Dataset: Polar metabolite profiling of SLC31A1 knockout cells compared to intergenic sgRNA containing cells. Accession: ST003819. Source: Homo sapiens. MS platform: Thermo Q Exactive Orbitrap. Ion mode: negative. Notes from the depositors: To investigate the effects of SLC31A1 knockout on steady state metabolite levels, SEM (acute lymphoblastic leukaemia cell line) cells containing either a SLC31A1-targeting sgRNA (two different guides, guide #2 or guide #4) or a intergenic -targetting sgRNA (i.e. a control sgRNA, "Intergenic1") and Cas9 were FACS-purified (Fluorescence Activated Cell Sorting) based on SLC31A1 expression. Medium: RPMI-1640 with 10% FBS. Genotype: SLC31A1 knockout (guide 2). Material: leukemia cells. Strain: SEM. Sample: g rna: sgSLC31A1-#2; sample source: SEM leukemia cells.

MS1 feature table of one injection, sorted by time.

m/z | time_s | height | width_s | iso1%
86.000 | 3 | 1.7e5 | 6 | -
135.971 | 9 | 2.5e5 | 33 | -
106.041 | 10 | 3.9e5 | 5 | -
107.036 | 10 | 3.3e5 | 5 | -
133.052 | 13 | 1.4e5 | 5 | -
131.036 | 13 | 1.3e5 | 7 | -
145.052 | 13 | 1.1e5 | 11 | -
107.036 | 31 | 1.3e6 | 5 | -
109.041 | 31 | 1.0e6 | 5 | -
121.052 | 31 | 6.7e5 | 5 | -
138.020 | 31 | 5.6e5 | 20 | -
132.057 | 31 | 5.2e5 | 6 | -
148.052 | 31 | 5.1e5 | 5 | -
145.052 | 31 | 4.8e5 | 5 | -
122.036 | 31 | 4.4e5 | 5 | -
136.052 | 31 | 3.9e5 | 5 | -
163.062 | 31 | 3.9e5 | 5 | -
134.036 | 31 | 3.5e5 | 5 | -
83.025 | 31 | 3.5e5 | 5 | -
133.052 | 31 | 2.9e5 | 5 | -
121.029 | 31 | 2.7e5 | 27 | -
82.041 | 31 | 2.7e5 | 5 | -
175.063 | 31 | 2.6e5 | 5 | -
91.030 | 31 | 2.6e5 | 6 | -
131.036 | 31 | 2.5e5 | 7 | -
179.058 | 31 | 2.5e5 | 5 | -
118.041 | 31 | 2.4e5 | 5 | -
108.020 | 31 | 2.3e5 | 6 | -
120.057 | 31 | 2.2e5 | 5 | -
124.052 | 31 | 2.2e5 | 5 | -
95.025 | 31 | 2.1e5 | 5 | -
171.067 | 31 | 1.9e5 | 6 | -
150.067 | 31 | 1.9e5 | 5 | -
189.078 | 31 | 1.6e5 | 5 | -
147.068 | 31 | 1.6e5 | 7 | -
157.052 | 31 | 1.6e5 | 5 | -
159.068 | 31 | 1.6e5 | 6 | -
81.046 | 31 | 1.6e5 | 5 | -
135.068 | 31 | 1.5e5 | 5 | -
161.047 | 31 | 1.5e5 | 5 | -
125.036 | 31 | 1.4e5 | 6 | -
152.047 | 31 | 1.4e5 | 6 | -
202.074 | 31 | 1.4e5 | 7 | -
123.056 | 31 | 1.3e5 | 7 | -
162.067 | 31 | 1.3e5 | 7 | -
166.062 | 31 | 1.3e5 | 5 | -
111.020 | 31 | 1.3e5 | 7 | -
92.025 | 31 | 1.3e5 | 6 | -
164.047 | 31 | 1.1e5 | 5 | -
187.062 | 31 | 1.1e5 | 5 | -
110.036 | 31 | 1.1e5 | 6 | -
97.041 | 31 | 1.1e5 | 5 | -
178.062 | 31 | 1.1e5 | 7 | -
177.078 | 31 | 1.0e5 | 5 | -
173.083 | 31 | 9.7e4 | 9 | -
121.041 | 31 | 9.6e4 | 9 | -
160.052 | 31 | 9.6e4 | 5 | -
119.025 | 31 | 9.5e4 | 5 | -
130.041 | 31 | 9.5e4 | 6 | -
113.036 | 31 | 9.3e4 | 7 | -
166.054 | 37 | 1.4e6 | 13 | -
106.041 | 44 | 4.8e5 | 5 | -
121.052 | 44 | 3.5e5 | 5 | -
132.057 | 44 | 3.2e5 | 5 | -
133.052 | 44 | 2.2e5 | 5 | -
134.036 | 44 | 2.2e5 | 5 | -
148.052 | 44 | 2.1e5 | 5 | -
122.036 | 44 | 2.0e5 | 5 | -
136.052 | 44 | 1.9e5 | 5 | -
179.058 | 44 | 1.8e5 | 7 | -
118.041 | 44 | 1.7e5 | 5 | -
145.052 | 44 | 1.7e5 | 5 | -
175.063 | 44 | 1.5e5 | 5 | -
150.067 | 44 | 1.1e5 | 5 | -
159.068 | 44 | 1.1e5 | 5 | -
147.068 | 44 | 1.0e5 | 5 | -
187.062 | 44 | 1.0e5 | 5 | -
135.068 | 44 | 9.4e4 | 7 | -
161.047 | 44 | 9.4e4 | 5 | -
166.054 | 54 | 1.4e6 | 21 | -
117.929 | 54 | 1.1e5 | 84 | -
245.971 | 55 | 3.7e5 | 61 | 9
132.057 | 58 | 2.4e5 | 5 | -
133.052 | 58 | 1.4e5 | 6 | -
145.052 | 58 | 1.0e5 | 7 | -
121.052 | 65 | 6.9e5 | 5 | -
132.057 | 65 | 6.6e5 | 5 | -
138.020 | 65 | 6.1e5 | 48 | -
133.052 | 65 | 5.4e5 | 6 | -
131.036 | 65 | 4.7e5 | 9 | -
134.036 | 65 | 4.5e5 | 6 | -
122.036 | 65 | 4.5e5 | 5 | -
148.052 | 65 | 4.4e5 | 5 | -
163.062 | 65 | 4.4e5 | 5 | -
118.041 | 65 | 3.8e5 | 5 | -
175.063 | 65 | 3.3e5 | 9 | -
136.052 | 65 | 3.0e5 | 5 | -
120.057 | 65 | 2.7e5 | 5 | -
119.025 | 65 | 2.6e5 | 11 | -
157.052 | 65 | 2.6e5 | 5 | -
